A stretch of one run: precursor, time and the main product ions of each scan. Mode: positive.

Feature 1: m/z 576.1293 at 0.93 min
strong (>30%): 218.0145 236.0242 254.0345 397.0699 415.0834
medium (5-30%): 181.0740 210.0433 228.0563 272.0451 327.1040

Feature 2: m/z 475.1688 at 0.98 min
strong (>30%): 136.0626 287.1006
medium (5-30%): 137.0643 211.0591 270.0760 288.1043 298.0953
weak (<5%): 130.0528 163.0399 325.0625

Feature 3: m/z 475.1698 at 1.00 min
strong (>30%): 136.0624 287.1009
medium (5-30%): 211.0590 270.0749 288.1054 298.0964
weak (<5%): 123.0551 208.0063 299.0968 325.0633

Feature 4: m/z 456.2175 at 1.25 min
strong (>30%): 175.0789
medium (5-30%): 115.0757 130.0519 190.0505 192.0375 192.1056 210.0441 228.0572 236.0220 254.0351

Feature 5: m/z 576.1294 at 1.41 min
strong (>30%): 210.0441 218.0141 236.0238 254.0350 327.1044 397.0720 415.0818
medium (5-30%): 192.0341 228.0551 345.1117

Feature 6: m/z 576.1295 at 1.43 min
strong (>30%): 210.0445 236.0240 254.0349 397.0730 415.0825
medium (5-30%): 192.0340 218.0128 228.0547 272.0453 327.1023

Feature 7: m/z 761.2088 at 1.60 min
strong (>30%): 287.1009
medium (5-30%): 232.9878 288.1036 309.0848

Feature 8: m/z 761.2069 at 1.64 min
strong (>30%): 287.1015
medium (5-30%): 288.1074 309.0814
weak (<5%): 232.9862

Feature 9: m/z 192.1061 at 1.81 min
strong (>30%): 138.0668
medium (5-30%): 61.0109 69.0716 91.0549 110.0724 123.0438
weak (<5%): 69.0455 83.0618 124.0070 135.0433

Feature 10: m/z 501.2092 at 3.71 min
strong (>30%): 151.0758
medium (5-30%): 152.0793 175.0775 229.1269 247.1335 248.1371 265.1451 322.1145 325.1946
weak (<5%): 203.1091

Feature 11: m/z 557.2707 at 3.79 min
strong (>30%): 257.1907 285.1856 303.1972
medium (5-30%): 199.1483 227.1434 239.1816 245.1562 258.1953 286.1889 304.2005

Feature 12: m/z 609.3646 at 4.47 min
strong (>30%): 359.1975 484.2804 609.3636
medium (5-30%): 180.1040 353.1934 360.1979 485.2817 486.2811
weak (<5%): 166.0854 358.1956

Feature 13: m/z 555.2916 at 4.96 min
strong (>30%): 255.2119 273.2228 301.2168 319.2280
medium (5-30%): 61.0417 121.1020 256.2128 274.2227 320.2313 343.2638

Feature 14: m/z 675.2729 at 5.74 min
strong (>30%): 380.2036 538.2224 556.2359
medium (5-30%): 338.1584 346.1258 381.2066 406.1834 499.2382 557.2414 582.2166

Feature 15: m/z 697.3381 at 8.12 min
strong (>30%): 581.2431 582.2468 637.3065
medium (5-30%): 337.0250 393.0867 525.1811 526.1840 638.3091 659.2882 660.2905

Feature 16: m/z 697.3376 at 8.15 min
strong (>30%): 581.2441 637.3064
medium (5-30%): 337.0249 393.0867 525.1818 526.1840 582.2484 638.3097 659.2891 660.2935

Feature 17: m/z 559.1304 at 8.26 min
strong (>30%): 559.1310
weak (<5%): 195.1027

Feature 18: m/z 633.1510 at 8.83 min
strong (>30%): 633.1498
medium (5-30%): 181.0818 357.0710
weak (<5%): 197.0788 225.0624 286.0152 329.1615 355.0678

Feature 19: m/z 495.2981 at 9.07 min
strong (>30%): 493.3146 495.3001
medium (5-30%): 181.0882 209.0795

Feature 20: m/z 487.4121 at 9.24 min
strong (>30%): 487.4108
medium (5-30%): 181.0887 211.1013 353.1943 485.3916

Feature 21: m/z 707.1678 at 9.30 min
strong (>30%): 707.1675
weak (<5%): 197.0790 223.0645 285.0023 287.0117 299.0604 301.0645 357.0681 360.0283 361.0283

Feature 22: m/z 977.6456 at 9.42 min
strong (>30%): 415.1758 471.2379 527.2992 528.3023 581.2385 637.3026 693.3651
medium (5-30%): 619.2905 675.3548 731.4150

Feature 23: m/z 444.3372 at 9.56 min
strong (>30%): 95.0484 114.0678 121.0645 123.0424 133.0875 181.0861 193.0819 209.0796 237.1127 444.3423

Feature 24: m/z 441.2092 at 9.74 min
strong (>30%): 121.0648 123.0434 137.0589 163.0726 183.0658 195.1008 197.0813 251.0948 255.1230 441.2153

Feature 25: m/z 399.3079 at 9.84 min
strong (>30%): 399.3086
medium (5-30%): 121.0649 123.0406 165.0931 181.0849 209.0782 303.3065 338.3395 340.3572 397.1934

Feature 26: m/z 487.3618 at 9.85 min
strong (>30%): 487.3599
medium (5-30%): 123.0405 133.0875 137.0541 197.0808 209.0795 211.0938 223.0934 485.3461
weak (<5%): 233.1939

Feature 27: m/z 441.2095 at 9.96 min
strong (>30%): 121.0634 123.0425 133.0866 181.0852 195.1020 209.0755 235.1328 237.1093 271.1569 439.1948

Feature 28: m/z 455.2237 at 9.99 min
strong (>30%): 114.0673 123.0431 137.0587 179.1013 193.0826 197.0779 209.0800 251.1235 339.1406 455.2232

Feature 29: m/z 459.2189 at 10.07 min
strong (>30%): 457.3502
medium (5-30%): 114.0683 123.0431 137.0606 181.0836 197.0786 237.1127 251.1270 255.1204 403.2883

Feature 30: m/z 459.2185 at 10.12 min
strong (>30%): 457.3492
medium (5-30%): 123.0433 181.0853 183.0679 193.0843 197.0759 207.0647 209.0775 237.1098 457.2736

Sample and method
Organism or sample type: Homo sapiens
Instrument: maXis
Study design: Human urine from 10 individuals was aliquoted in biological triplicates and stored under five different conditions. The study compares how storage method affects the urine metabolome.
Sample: material: urine; treatment: storage in fridge for 24 hours
Project: Urine Storage Study 5.16.22
